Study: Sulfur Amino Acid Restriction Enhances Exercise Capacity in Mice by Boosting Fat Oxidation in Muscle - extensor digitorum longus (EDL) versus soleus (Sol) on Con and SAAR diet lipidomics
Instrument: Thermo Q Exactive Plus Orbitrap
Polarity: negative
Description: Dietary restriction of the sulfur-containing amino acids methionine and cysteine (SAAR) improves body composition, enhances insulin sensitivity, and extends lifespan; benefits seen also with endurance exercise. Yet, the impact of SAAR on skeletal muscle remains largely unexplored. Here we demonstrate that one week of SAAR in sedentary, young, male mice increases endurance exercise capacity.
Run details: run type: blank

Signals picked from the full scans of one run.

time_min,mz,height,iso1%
7.80,250.015,1.2e4,-
7.80,317.213,1.1e4,-
7.82,369.302,4.5e4,-
7.82,365.270,2.9e4,-
7.82,520.386,2.5e4,-
7.82,295.192,1.5e4,-
7.85,285.244,4.4e4,-
7.85,371.281,3.7e4,-
7.85,278.176,2.2e4,-
7.85,481.354,1.7e4,-
7.85,201.041,1.4e4,-
7.85,269.103,1.3e4,-
7.85,285.126,1.2e4,-
7.87,430.354,4.1e4,-
7.87,601.363,1.9e4,-
7.87,371.317,1.6e4,-
7.87,471.369,1.4e4,-
7.87,513.380,1.4e4,-
7.87,489.278,1.3e4,-
7.87,719.345,1.3e4,-
7.87,226.932,1.1e4,-
7.90,303.200,4.5e4,-
7.90,423.075,4.0e4,-
7.90,411.312,3.9e4,-
7.90,469.354,2.6e4,-
7.90,585.210,1.8e4,-
7.90,478.354,1.7e4,-
7.90,379.286,1.3e4,-
7.90,440.950,1.3e4,-
7.90,387.203,1.2e4,-
7.92,513.310,4.9e4,-
7.92,403.196,2.7e4,-
7.92,425.071,2.1e4,-
7.92,404.151,2.0e4,-
7.95,503.206,4.4e4,-
7.95,557.337,2.4e4,-
7.95,463.234,1.5e4,-
7.95,237.077,1.5e4,-
7.97,397.159,5.2e4,24
7.97,553.876,3.4e4,-
7.97,339.404,3.3e4,-
7.97,374.292,2.2e4,-
7.97,539.396,1.6e4,-
7.97,239.872,1.1e4,-
8.00,607.425,3.7e4,39
8.00,483.370,2.6e4,-
8.00,513.165,2.2e4,-
8.00,238.913,1.7e4,-
8.00,331.177,1.1e4,-
8.02,313.275,4.5e4,-
8.02,351.216,2.9e4,-
8.02,731.432,2.3e4,-
8.02,451.343,2.0e4,-
8.02,504.210,1.3e4,-
8.02,383.317,1.1e4,-
8.05,452.294,4.9e4,25
8.05,416.318,3.3e4,-
8.05,349.200,2.6e4,-
8.05,234.125,2.2e4,-
8.05,343.285,1.4e4,-
8.05,396.931,1.1e4,-
8.07,455.338,4.2e4,26
8.07,367.232,2.1e4,-
8.07,576.301,1.7e4,-
8.07,355.213,1.2e4,-
8.07,423.312,1.1e4,-
8.07,304.935,1.1e4,-
8.07,245.984,1.0e4,-
8.07,374.895,9.6e3,-
8.12,253.083,1.4e4,-
8.12,292.992,1.0e4,-
8.12,289.993,9.7e3,-
8.15,381.302,2.6e4,-
8.15,357.149,1.9e4,-
8.15,273.092,1.3e4,-
8.15,431.338,1.2e4,-
8.15,317.213,1.2e4,-
8.15,553.411,1.1e4,-
8.15,293.140,1.1e4,-
8.17,363.222,5.1e4,-
8.17,521.364,4.5e4,-
8.17,351.221,3.4e4,-
8.17,799.011,2.0e4,-
8.17,525.380,2.0e4,-
8.20,398.336,1.3e4,-
8.20,378.090,1.2e4,-
8.20,220.996,9.8e3,-
8.22,509.385,1.3e4,-
8.22,329.270,9.2e3,-
8.25,773.392,2.6e4,54
8.25,395.248,2.6e4,-
8.25,513.380,1.3e4,-
8.25,381.247,1.3e4,-
8.25,278.148,1.1e4,-
8.27,315.197,1.7e4,-
8.27,439.273,1.6e4,-
8.30,236.988,5.1e4,-
8.30,325.275,4.4e4,20
8.30,238.985,3.2e4,-
8.30,430.391,2.7e4,-
8.30,305.176,2.1e4,-
8.30,483.299,1.3e4,-
8.32,257.155,2.7e4,-
8.32,439.343,2.3e4,-
8.32,244.200,1.2e4,-
8.32,485.349,8.4e3,-
8.35,328.258,1.3e4,-
8.35,336.965,1.1e4,-
8.35,523.401,1.0e4,-
8.35,214.145,9.5e3,-
8.37,234.150,2.5e4,-
8.37,379.247,2.5e4,-
8.37,541.412,1.1e4,-
8.37,201.150,1.1e4,-
8.37,228.161,1.1e4,-
8.37,323.151,1.0e4,-
8.37,362.982,9.5e3,-
8.37,237.114,8.7e3,-
8.40,479.285,1.8e4,-
8.40,331.140,1.3e4,-
8.40,407.317,1.1e4,-
8.42,397.333,4.6e4,32
8.42,395.317,2.9e4,-
8.42,241.057,2.8e4,-
8.42,413.328,2.3e4,-
8.42,234.922,1.6e4,-
8.42,455.267,1.6e4,-
8.42,317.213,1.1e4,-
8.42,250.015,9.6e3,-
8.42,399.890,9.2e3,-
8.42,401.219,9.0e3,-
8.42,335.797,8.1e3,-
8.45,497.093,5.7e4,45
8.45,240.059,4.0e4,-
8.45,445.296,1.6e4,-
8.45,791.381,1.6e4,-
8.45,555.286,1.1e4,-
8.45,456.070,1.1e4,-
8.45,254.939,8.6e3,-
8.45,278.928,8.5e3,-
8.47,427.343,5.4e4,-
8.47,365.237,4.6e4,-
8.47,548.417,2.5e4,43
8.47,453.359,2.2e4,-
8.47,423.349,1.4e4,-
8.47,418.914,1.1e4,-
8.47,371.172,1.0e4,-
8.47,202.026,9.6e3,-
8.50,341.306,3.8e4,-
8.50,337.275,3.1e4,-
8.50,411.349,2.7e4,-
8.50,511.401,1.6e4,-
8.50,271.083,9.6e3,-
8.50,395.281,9.2e3,-
8.52,235.171,4.8e4,-
8.52,441.359,3.7e4,31
8.52,377.231,1.8e4,-
8.52,226.932,1.3e4,-
8.52,217.039,1.2e4,-
8.52,200.174,1.1e4,-
8.52,258.052,8.4e3,-
8.52,337.185,8.1e3,-
8.52,423.312,7.9e3,-
8.55,428.337,2.7e4,-
8.55,437.364,1.3e4,-
8.55,463.013,9.8e3,-
8.55,202.904,8.2e3,-
8.57,412.343,3.4e4,-
8.57,409.263,3.0e4,-
8.57,778.597,2.8e4,47
8.57,351.215,2.5e4,-
8.57,489.278,2.0e4,-
8.57,665.356,1.7e4,-
8.57,433.282,1.6e4,-
8.57,752.580,1.1e4,-
8.57,445.244,9.4e3,-
8.60,293.140,1.1e4,-
8.60,261.150,1.1e4,-
8.63,453.289,1.8e4,-
8.63,497.315,1.1e4,-
8.63,498.171,1.0e4,-
8.63,355.250,9.4e3,-
8.63,316.979,7.8e3,-
8.65,420.289,1.4e4,-
8.65,421.294,1.2e4,-
8.65,374.895,1.0e4,-
8.65,299.251,9.4e3,-
8.65,285.098,9.1e3,-
8.65,310.882,8.0e3,-
8.68,301.166,2.7e4,-
8.68,525.417,1.9e4,-
8.68,223.171,1.3e4,-
8.68,648.954,1.1e4,-
8.70,355.322,2.5e4,-
8.70,251.166,9.6e3,-
8.70,343.177,9.4e3,-
8.70,413.292,9.4e3,-
8.70,768.941,9.4e3,-
8.73,264.161,4.0e4,-
8.73,534.381,1.7e4,-
8.73,483.297,1.5e4,-
8.73,455.375,1.3e4,-
8.73,493.391,1.0e4,-
8.73,398.982,9.7e3,-
8.73,499.401,7.5e3,-
8.75,402.323,3.4e4,-
8.75,211.171,3.4e4,-
8.75,205.160,2.6e4,-
8.75,674.991,1.1e4,-
8.75,321.768,9.5e3,-
8.75,415.198,9.3e3,-
8.78,497.386,3.0e4,48
8.78,557.334,1.1e4,-
8.78,454.173,9.0e3,-
8.78,503.230,8.9e3,-
8.78,397.296,8.7e3,-
8.78,254.907,7.8e3,-
8.78,347.172,7.8e3,-
8.80,293.213,3.4e4,-
8.80,381.302,1.3e4,-
8.80,228.161,8.5e3,-
8.83,383.317,5.2e4,26
8.83,309.244,2.0e4,-
8.83,200.174,1.9e4,-
8.83,325.166,1.6e4,-
8.83,429.287,1.6e4,-
8.83,447.065,1.5e4,-
8.83,423.349,1.5e4,-
8.83,245.984,1.2e4,-
8.83,230.986,9.6e3,-
8.83,762.635,9.0e3,-
8.83,295.119,8.8e3,-
8.85,467.375,5.6e4,32
8.85,391.253,4.1e4,-
8.85,351.215,2.4e4,-
8.85,675.990,1.7e4,-
8.85,319.228,1.7e4,-
8.85,479.256,1.3e4,-
8.85,567.428,1.3e4,-
8.85,278.177,1.0e4,-
8.85,441.323,9.4e3,-
8.85,455.339,9.2e3,-
8.85,333.221,9.0e3,-
8.85,427.234,8.6e3,-
8.88,438.177,1.6e4,-
8.88,410.327,1.4e4,-
8.88,350.307,1.4e4,-
8.88,530.370,1.2e4,-
8.88,271.941,1.2e4,-
8.88,236.978,1.1e4,-
8.88,280.983,9.0e3,-
8.90,386.092,1.4e4,-
8.90,551.432,1.1e4,-
8.90,581.443,8.7e3,-
8.90,247.171,8.6e3,-
8.90,553.411,8.0e3,-
8.93,646.954,1.4e4,-
8.93,459.296,1.2e4,-
8.93,231.124,1.1e4,-
8.93,271.835,1.0e4,-
8.93,318.830,9.8e3,-
8.93,503.204,9.1e3,-
8.93,280.903,8.2e3,-
8.96,312.255,1.3e4,-
8.96,500.904,8.8e3,-
8.96,425.258,8.8e3,-
8.98,388.156,5.1e4,27
8.98,638.147,1.3e4,-
8.98,343.249,9.7e3,-
8.98,337.899,9.5e3,-
8.98,435.312,9.1e3,-
9.01,753.578,1.2e4,-
9.01,484.891,1.0e4,-
9.01,250.015,8.7e3,-
9.01,282.954,8.7e3,-
9.03,276.932,1.6e4,-
9.03,248.080,1.5e4,-
9.03,396.931,1.2e4,-
9.03,384.932,1.2e4,-
9.03,279.124,8.2e3,-
9.06,507.085,2.9e4,39
9.06,335.902,9.5e3,-
9.06,310.178,8.6e3,-
9.06,707.959,8.3e3,-
9.08,297.048,4.6e4,-
9.08,355.286,4.4e4,23
9.08,598.131,3.1e4,-
9.08,323.260,2.7e4,-
9.08,240.059,2.2e4,-
9.08,378.946,1.4e4,-
9.11,313.079,5.8e4,-
9.11,461.268,4.6e4,26
9.11,367.322,3.1e4,-
9.11,241.057,1.7e4,-
9.11,353.232,1.5e4,-
9.11,449.327,1.4e4,-
9.11,321.244,1.3e4,-
9.11,441.252,9.8e3,-
9.11,253.181,9.2e3,-
9.11,254.907,9.1e3,-
9.11,273.171,7.9e3,-
9.13,488.287,3.2e4,-
9.13,397.333,2.1e4,-
9.13,237.186,1.6e4,-
9.13,527.256,1.2e4,-
9.13,229.072,1.1e4,-
9.13,415.234,1.1e4,-
9.13,299.250,1.1e4,-
9.13,449.364,1.0e4,-
9.13,418.914,9.2e3,-
9.16,553.448,1.5e4,-
9.16,481.390,1.4e4,-
9.16,359.172,1.3e4,-
9.16,330.921,9.0e3,-
9.16,343.177,8.5e3,-
9.18,437.364,1.9e4,-
9.18,378.090,1.2e4,-
9.21,439.380,3.5e4,-
9.21,455.375,2.2e4,-
9.21,387.276,1.6e4,-
9.21,425.292,1.3e4,-
9.21,362.982,1.1e4,-
9.21,554.284,9.8e3,-
9.21,229.181,8.8e3,-
9.23,469.390,4.9e4,33
9.23,485.397,4.2e4,-
9.23,307.189,3.4e4,-
9.23,448.321,3.0e4,-
9.23,301.864,8.9e3,-
9.26,405.268,2.0e4,-
9.26,495.406,1.9e4,-
9.26,318.830,1.0e4,-
9.26,465.395,8.8e3,-
9.28,383.354,3.0e4,-
9.28,453.395,2.3e4,-
9.28,479.411,1.3e4,-
9.28,284.130,1.2e4,-
9.28,329.125,1.1e4,-
9.28,409.333,1.1e4,-
9.28,321.174,9.0e3,-
9.28,583.458,8.6e3,-
9.28,455.338,8.5e3,-
9.28,335.902,8.2e3,-
9.31,379.322,2.2e4,-
9.31,295.190,1.2e4,-
9.33,483.406,3.2e4,28
9.33,223.020,2.8e4,-
9.33,500.905,9.6e3,-
9.33,382.972,8.7e3,-
9.33,214.153,8.2e3,-
9.36,731.609,4.9e4,49
9.36,758.628,3.2e4,-
9.36,263.202,1.7e4,-
9.36,297.186,1.5e4,-
9.36,441.359,1.0e4,-
9.36,317.125,1.0e4,-
9.36,237.150,9.4e3,-
9.38,336.910,2.2e4,-
9.38,445.318,1.1e4,-
9.38,271.835,1.0e4,-
9.38,648.954,9.7e3,-
9.41,437.268,4.8e4,30
9.41,200.859,1.6e4,-
9.41,280.903,1.1e4,-
9.41,310.177,9.3e3,-
9.41,718.575,8.8e3,-
9.41,383.144,8.4e3,-
9.43,469.030,2.3e4,-
9.43,403.310,2.2e4,-
9.43,345.156,1.7e4,-
9.43,857.627,1.5e4,-
9.43,209.082,1.2e4,-
9.43,341.924,1.2e4,-
9.43,855.616,1.2e4,-
9.43,275.202,1.2e4,-
9.43,357.265,9.4e3,-
9.43,325.130,8.2e3,-
9.46,430.329,2.4e4,-
9.46,271.083,1.0e4,-
9.46,254.221,7.8e3,-
9.48,421.188,1.0e4,-
9.51,522.887,2.1e4,-
9.51,278.928,9.6e3,-
9.51,415.234,9.2e3,-
9.51,267.144,9.2e3,-
9.51,331.177,9.2e3,-
9.53,369.301,4.5e4,-
9.53,451.380,4.3e4,29
9.53,397.369,1.7e4,-
9.53,401.291,1.7e4,-
9.53,313.275,1.4e4,-
9.53,201.150,9.3e3,-
9.53,461.240,8.0e3,-
9.56,238.870,2.8e4,-
9.56,299.114,1.3e4,-
9.56,374.895,1.1e4,-
9.56,229.072,9.8e3,-
9.56,337.899,9.3e3,-
9.58,285.244,4.0e4,-
9.58,695.314,3.0e4,-
